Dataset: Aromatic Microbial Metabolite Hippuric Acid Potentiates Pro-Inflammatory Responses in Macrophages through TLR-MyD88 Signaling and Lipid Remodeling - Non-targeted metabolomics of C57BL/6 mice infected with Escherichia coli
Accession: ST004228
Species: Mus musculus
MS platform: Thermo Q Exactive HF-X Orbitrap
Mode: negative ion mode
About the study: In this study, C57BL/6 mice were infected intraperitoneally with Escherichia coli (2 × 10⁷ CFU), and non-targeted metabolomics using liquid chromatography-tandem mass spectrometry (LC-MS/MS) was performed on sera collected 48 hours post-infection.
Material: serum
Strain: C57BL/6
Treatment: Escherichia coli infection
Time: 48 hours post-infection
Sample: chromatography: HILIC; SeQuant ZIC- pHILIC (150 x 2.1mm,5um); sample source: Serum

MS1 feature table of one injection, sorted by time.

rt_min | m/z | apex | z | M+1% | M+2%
1.50 | 223.0285 | 1.9e6 | - | - | -
1.50 | 327.1815 | 6.6e5 | - | - | -
1.50 | 425.1569 | 6.5e5 | - | - | -
1.50 | 845.5760 | 5.3e5 | - | - | -
1.50 | 457.3330 | 5.1e5 | - | - | -
1.50 | 307.1916 | 4.5e5 | - | - | -
1.50 | 544.2690 | 4.1e5 | - | - | -
1.50 | 165.0921 | 3.8e5 | - | - | -
1.50 | 393.3013 | 3.7e5 | - | - | -
1.50 | 453.2245 | 3.2e5 | - | - | -
1.51 | 361.2023 | 1.4e6 | 1 | 33 | -
1.51 | 154.1000 | 1.4e6 | - | - | -
1.51 | 253.2113 | 5.9e5 | - | - | -
1.51 | 389.2700 | 5.4e5 | - | - | -
1.51 | 761.5469 | 5.1e5 | - | - | -
1.51 | 249.1499 | 3.9e5 | - | - | -
1.51 | 369.2287 | 3.7e5 | - | - | -
1.51 | 128.0700 | 3.6e5 | - | - | -
1.51 | 376.2516 | 3.3e5 | - | - | -
1.51 | 289.2463 | 3.3e5 | - | - | -
1.51 | 546.3195 | 2.8e5 | - | - | -
1.53 | 159.1026 | 3.5e6 | - | - | -
1.53 | 285.2072 | 3.4e6 | 1 | 18 | -
1.53 | 619.2900 | 1.5e6 | - | - | -
1.53 | 226.1814 | 5.9e5 | - | - | -
1.53 | 169.0871 | 5.5e5 | - | - | -
1.53 | 561.3108 | 5.4e5 | - | - | -
1.53 | 251.1291 | 4.1e5 | - | - | -
1.53 | 192.5967 | 4.0e5 | - | - | -
1.53 | 85.9996 | 4.0e5 | - | - | -
1.53 | 183.1026 | 2.9e5 | - | - | -
1.53 | 255.1239 | 2.2e5 | - | - | -
1.55 | 242.1764 | 1.9e6 | - | - | -
1.55 | 297.1715 | 6.1e5 | - | - | -
1.55 | 186.1136 | 5.3e5 | - | - | -
1.55 | 583.2570 | 4.2e5 | - | - | -
1.55 | 848.5961 | 3.6e5 | - | - | -
1.55 | 327.2543 | 3.2e5 | - | - | -
1.55 | 655.3607 | 3.1e5 | - | - | -
1.55 | 207.1027 | 2.8e5 | - | - | -
1.55 | 593.3347 | 2.5e5 | - | - | -
1.57 | 142.6016 | 8.2e5 | - | - | -
1.57 | 189.0029 | 5.4e5 | - | - | -
1.59 | 397.1621 | 4.5e5 | - | - | -
1.59 | 840.5421 | 3.3e5 | - | - | -
1.59 | 113.0972 | 3.3e5 | - | - | -
1.59 | 616.4724 | 3.1e5 | - | - | -
1.59 | 353.2337 | 2.6e5 | - | - | -
1.61 | 188.0105 | 1.1e6 | - | - | -
1.61 | 843.5604 | 9.7e5 | - | - | -
1.61 | 465.3226 | 5.5e5 | - | - | -
1.61 | 257.1034 | 2.6e5 | - | - | -
1.63 | 75.0087 | 2.3e6 | - | - | -
1.63 | 205.1598 | 1.1e6 | - | - | -
1.63 | 820.5689 | 8.2e5 | 1 | 43 | -
1.63 | 363.2181 | 6.2e5 | - | - | -
1.63 | 99.0451 | 6.0e5 | - | - | -
1.63 | 296.6656 | 2.6e5 | - | - | -
1.63 | 137.0227 | 2.2e5 | - | - | -
1.64 | 514.2670 | 2.7e6 | - | - | -
1.64 | 295.1917 | 2.3e5 | - | - | -
1.66 | 763.5625 | 9.7e5 | 1 | 49 | -
1.66 | 78.9589 | 8.9e5 | - | - | -
1.66 | 568.2690 | 5.7e5 | - | - | -
1.66 | 534.2811 | 5.4e5 | - | - | -
1.66 | 536.2678 | 4.4e5 | - | - | -
1.66 | 149.0095 | 4.0e5 | - | - | -
1.66 | 153.0921 | 4.0e5 | - | - | -
1.66 | 141.5938 | 3.9e5 | - | - | -
1.66 | 225.1134 | 3.8e5 | - | - | -
1.66 | 463.3074 | 3.5e5 | - | - | -
1.66 | 229.1447 | 3.5e5 | - | - | -
1.66 | 326.3068 | 3.0e5 | - | - | -
1.66 | 327.2181 | 2.7e5 | - | - | -
1.66 | 92.9489 | 2.6e5 | - | - | -
1.66 | 269.1398 | 2.2e5 | - | - | -
1.68 | 515.3081 | 5.1e5 | - | - | -
1.68 | 498.2634 | 5.0e5 | - | - | -
1.68 | 620.2933 | 4.8e5 | - | - | -
1.68 | 107.0502 | 4.1e5 | - | - | -
1.68 | 148.0999 | 3.6e5 | - | - | -
1.68 | 85.9996 | 3.5e5 | - | - | -
1.68 | 266.2254 | 3.0e5 | - | - | -
1.68 | 147.0921 | 2.6e5 | - | - | -
1.68 | 307.1667 | 2.6e5 | - | - | -
1.68 | 257.1398 | 2.5e5 | - | - | -
1.68 | 166.0512 | 2.3e5 | - | - | -
1.70 | 193.0871 | 6.2e5 | - | - | -
1.70 | 296.1638 | 5.2e5 | - | - | -
1.70 | 227.2052 | 3.0e5 | - | - | -
1.70 | 317.1612 | 2.1e5 | - | - | -
1.72 | 152.9958 | 1.1e6 | - | - | -
1.72 | 185.0820 | 1.1e6 | - | - | -
1.72 | 157.0870 | 8.9e5 | - | - | -
1.72 | 256.6388 | 3.5e5 | - | - | -
1.72 | 215.0926 | 3.3e5 | - | - | -
1.72 | 385.1620 | 3.0e5 | - | - | -
1.72 | 243.1240 | 2.5e5 | - | - | -
1.74 | 391.2858 | 3.3e6 | 1 | 31 | -
1.74 | 500.2785 | 3.1e6 | 1 | 27 | -
